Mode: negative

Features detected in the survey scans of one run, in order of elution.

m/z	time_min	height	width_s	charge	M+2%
299.791	0.12	1.1e1	12	-	-
312.799	0.14	5.5e0	6	-	-
214.827	0.15	8.1e0	7	-	-
340.859	0.17	1.1e1	7	-	-
600.630	0.17	3.0e0	8	-	-
145.906	0.20	1.0e1	6	-	-
216.823	0.20	1.0e1	15	-	-
394.837	0.26	1.4e1	9	-	-
222.828	0.26	1.1e1	8	-	-
362.718	0.26	1.1e1	7	-	-
485.759	0.26	5.1e0	12	-	-
145.900	0.27	1.1e1	8	-	-
308.790	0.29	1.7e1	12	-	-
298.792	0.29	1.3e1	7	-	-
342.852	0.29	1.1e1	8	-	-
116.935	0.29	4.1e0	11	-	-
140.900	0.32	1.5e1	13	-	-
450.672	0.32	5.1e0	5	-	-
414.771	0.32	5.1e0	9	-	-
401.819	0.34	8.1e0	7	-	-
233.826	0.34	5.1e0	7	-	-
308.875	0.36	5.1e0	7	-	-
264.829	0.36	4.1e0	8	-	-
364.723	0.37	1.0e1	7	-	-
219.824	0.37	8.1e0	11	-	-
143.895	0.41	1.4e1	12	-	-
187.891	0.43	8.1e0	6	-	-
184.895	0.43	8.1e0	11	-	-
116.928	0.44	6.8e0	10	-	-
377.705	0.44	4.1e0	8	-	-
376.707	0.46	6.1e0	5	-	-
187.941	0.48	7.1e0	6	-	-
102.931	0.48	5.5e0	11	-	-
455.747	0.48	4.1e0	13	-	-
218.827	0.49	1.4e1	17	-	-
150.917	0.49	4.1e0	15	-	-
306.881	0.51	1.1e1	4	-	-
188.888	0.53	7.1e0	7	-	-
235.822	0.53	6.2e0	8	-	-
399.740	0.54	6.1e0	11	-	-
496.743	0.56	1.1e1	17	-	-
220.829	0.61	1.7e1	10	-	-
143.903	0.63	1.4e1	10	-	-
142.897	0.65	7.1e0	14	-	-
103.921	0.65	5.1e0	17	-	-
137.011	0.73	1.7e1	13	-	-
798.966	0.92	1.3e1	9	-	-
319.959	1.00	1.8e1	7	-	-
414.791	1.04	1.3e1	9	-	-
144.900	1.04	1.2e1	9	-	-
323.961	1.05	1.4e1	6	-	-
534.882	1.07	1.7e1	6	-	-
319.947	1.09	1.5e1	10	-	-
142.898	1.09	9.1e0	13	-	-
332.825	1.11	1.3e1	7	-	-
148.901	1.19	9.1e0	8	-	-
116.931	1.19	7.1e0	11	-	-
190.891	1.22	1.1e1	11	-	-
240.869	1.22	9.1e0	7	-	-
302.788	1.26	1.6e1	6	-	-
308.781	1.34	1.5e1	6	-	-
240.864	1.36	7.1e0	8	-	-
190.883	1.38	9.1e0	6	-	-
142.897	1.39	8.4e0	5	-	-
634.875	1.45	1.3e1	9	-	-
143.902	1.53	1.4e1	6	-	-
145.900	1.53	1.2e1	12	-	-
361.112	1.53	9.1e0	12	-	-
137.011	1.56	1.7e1	6	-	-
140.900	1.56	1.0e1	10	-	-
116.927	1.56	8.1e0	10	-	-
307.787	1.60	1.2e1	9	-	-
628.793	1.60	1.0e1	9	-	-
689.901	1.60	1.0e1	9	-	-
426.825	1.62	1.7e1	6	-	-
379.912	1.62	1.3e1	5	-	-
301.940	1.62	1.2e1	6	-	-
169.918	1.62	1.0e1	7	-	-
392.829	1.65	1.3e1	7	-	-
247.943	1.67	1.7e1	10	-	-
503.881	1.67	1.3e1	6	-	-
188.888	1.68	7.1e0	9	-	-
116.932	1.70	1.1e1	12	-	-
148.904	1.72	1.2e1	10	-	-
298.791	1.72	7.1e0	13	-	-
144.898	1.73	1.3e1	14	-	-
344.870	1.73	1.0e1	5	-	-
303.791	1.75	1.6e1	11	-	-
301.793	1.75	1.4e1	8	-	-
514.915	1.84	1.0e1	9	-	-
978.114	1.94	1.6e1	8	-	-
959.027	1.96	1.7e1	9	-	-
401.800	1.99	8.1e0	10	-	-
143.898	2.13	1.5e1	21	-	-
302.784	2.14	1.7e1	8	-	-
144.899	2.16	1.8e1	18	-	-
247.942	2.19	1.6e1	20	-	-
237.875	2.23	8.7e0	10	-	-
300.792	2.26	1.4e1	9	-	-
401.808	2.26	9.6e0	10	-	-
218.828	2.26	8.1e0	13	-	-
146.941	2.26	7.1e0	8	-	-
220.828	2.28	1.2e1	8	-	-
238.867	2.30	1.2e1	5	-	-
306.880	2.30	1.1e1	10	-	-
145.901	2.31	1.2e1	11	-	-
447.690	2.33	6.1e0	6	-	-
178.844	2.33	5.1e0	7	-	-
148.902	2.35	1.4e1	20	-	-
394.831	2.35	1.1e1	10	-	-
365.715	2.35	6.1e0	8	-	-
142.901	2.36	1.1e1	7	-	-
222.831	2.36	1.0e1	6	-	-
140.901	2.38	1.7e1	12	-	-
310.785	2.38	1.2e1	7	-	-
190.889	2.41	1.3e1	29	-	-
187.891	2.45	1.0e1	6	-	-
189.892	2.50	7.5e0	7	-	-
140.902	2.52	1.5e1	16	-	-
186.886	2.52	4.1e0	11	-	-
188.888	2.53	1.5e1	7	-	-
102.944	2.53	9.9e0	11	-	-
142.901	2.53	9.5e0	7	-	-
116.932	2.53	8.1e0	11	-	-
257.834	2.58	6.1e0	8	-	-
436.043	2.58	4.1e0	9	-	-
306.793	2.60	1.6e1	11	-	-
478.036	2.64	1.5e1	7	-	-
143.900	2.65	1.6e1	22	-	-
142.894	2.65	1.2e1	13	-	-
362.721	2.67	6.1e0	16	-	-
102.943	2.70	1.1e1	9	-	-
240.870	2.70	1.0e1	15	-	-
115.920	2.72	8.1e0	10	-	-
375.729	2.72	3.0e0	8	-	-
301.794	2.75	1.2e1	9	-	-
237.872	2.75	5.1e0	9	-	-
307.789	2.77	1.6e1	8	-	-
102.950	2.77	1.0e1	8	-	-
256.837	2.77	5.1e0	16	-	-
216.821	2.79	6.1e0	9	-	-
238.870	2.81	1.1e1	5	-	-
412.011	2.82	1.6e1	6	-	-
188.891	2.82	7.1e0	5	-	-
457.798	2.84	1.0e1	8	-	-
219.831	2.84	5.1e0	13	-	-
140.900	2.86	1.5e1	15	-	-
187.888	2.87	8.5e0	10	-	-
187.894	2.91	9.5e0	13	-	-
140.904	2.92	1.4e1	9	-	-
299.799	2.99	8.1e0	8	-	-
220.827	3.01	1.4e1	10	-	-
344.856	3.01	1.0e1	11	-	-
189.892	3.03	6.2e0	8	-	-
242.873	3.04	9.1e0	14	-	-
316.869	3.04	8.1e0	8	-	-
307.794	3.09	1.6e1	16	-	-
116.929	3.09	1.5e1	10	-	-
219.831	3.09	9.1e0	9	-	-
300.802	3.11	1.2e1	7	-	-
342.861	3.11	1.0e1	9	-	-
305.868	3.11	7.1e0	8	-	-
115.920	3.15	8.4e0	18	-	-
340.857	3.25	1.2e1	7	-	-
217.831	3.25	9.1e0	9	-	-
308.781	3.26	1.8e1	4	-	-
303.792	3.26	1.6e1	10	-	-
102.942	3.26	1.3e1	8	-	-
247.939	3.28	1.6e1	11	-	-
301.800	3.30	1.4e1	7	-	-
298.792	3.32	9.1e0	12	-	-
190.887	3.43	1.6e1	14	-	-
429.797	3.43	1.0e1	6	-	-
115.923	3.45	9.1e0	12	-	-
308.787	3.47	1.5e1	11	-	-
240.869	3.47	1.3e1	13	-	-
303.786	3.47	1.1e1	15	-	-
146.941	3.55	9.1e0	7	-	-
429.805	3.60	1.4e1	13	-	-
340.865	3.62	1.3e1	7	-	-
190.889	3.62	1.3e1	9	-	-
216.828	3.62	9.1e0	7	-	-
142.898	3.64	1.6e1	11	-	-
140.900	3.64	1.5e1	13	-	-
187.890	3.64	1.0e1	8	-	-
148.902	3.67	1.6e1	16	-	-
220.829	3.67	1.2e1	12	-	-
115.920	3.76	1.1e1	28	-	-
307.793	3.77	1.7e1	8	-	-
308.794	3.77	1.3e1	5	-	-
116.927	3.79	1.5e1	6	-	-
270.865	3.79	1.0e1	14	-	-
184.888	3.79	7.7e0	6	-	-
392.834	3.81	7.1e0	9	-	-
102.953	3.81	6.7e0	7	-	-
259.825	3.81	6.1e0	6	-	-
148.904	3.83	1.4e1	9	-	-
305.792	3.89	1.6e1	10	-	-
557.042	3.91	1.4e1	5	-	-
247.944	3.93	1.7e1	9	-	-
